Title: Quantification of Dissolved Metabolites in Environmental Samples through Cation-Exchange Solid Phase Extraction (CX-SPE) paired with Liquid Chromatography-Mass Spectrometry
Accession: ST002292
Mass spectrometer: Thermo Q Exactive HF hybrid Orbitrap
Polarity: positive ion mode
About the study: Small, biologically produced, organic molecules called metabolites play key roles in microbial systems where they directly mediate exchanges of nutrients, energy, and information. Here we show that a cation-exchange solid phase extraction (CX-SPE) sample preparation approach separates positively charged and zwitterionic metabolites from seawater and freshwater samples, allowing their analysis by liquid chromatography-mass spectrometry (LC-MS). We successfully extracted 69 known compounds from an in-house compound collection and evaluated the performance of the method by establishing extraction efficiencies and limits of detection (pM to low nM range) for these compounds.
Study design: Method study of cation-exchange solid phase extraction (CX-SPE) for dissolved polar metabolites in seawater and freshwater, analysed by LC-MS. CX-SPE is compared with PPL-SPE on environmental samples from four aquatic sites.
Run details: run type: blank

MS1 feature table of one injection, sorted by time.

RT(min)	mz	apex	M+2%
21.42	413.988	3.8e4	-
21.42	123.041	2.6e4	-
21.42	157.029	2.3e4	-
21.42	197.017	1.9e4	-
21.42	222.950	1.7e4	-
21.42	374.857	1.6e4	-
21.42	334.944	1.5e4	-
21.44	296.918	5.6e4	-
21.44	268.894	4.4e4	-
21.44	226.905	4.2e4	-
21.44	140.959	3.7e4	-
21.44	402.883	3.6e4	-
21.44	290.884	3.1e4	-
21.44	332.869	2.3e4	-
21.44	232.912	1.8e4	-
21.46	202.922	7.8e4	-
21.46	318.900	6.2e4	-
21.46	380.900	2.8e4	-
21.46	446.846	2.2e4	-
21.46	464.883	2.1e4	-
21.47	206.046	1.6e4	-
21.49	238.889	1.7e4	-
21.52	145.097	1.1e5	-
21.52	98.097	9.6e4	-
21.52	148.087	9.4e4	-
21.52	143.082	9.2e4	-
21.52	195.124	8.6e4	-
21.52	105.066	8.4e4	-
21.52	143.118	7.0e4	-
21.52	106.065	2.2e4	-
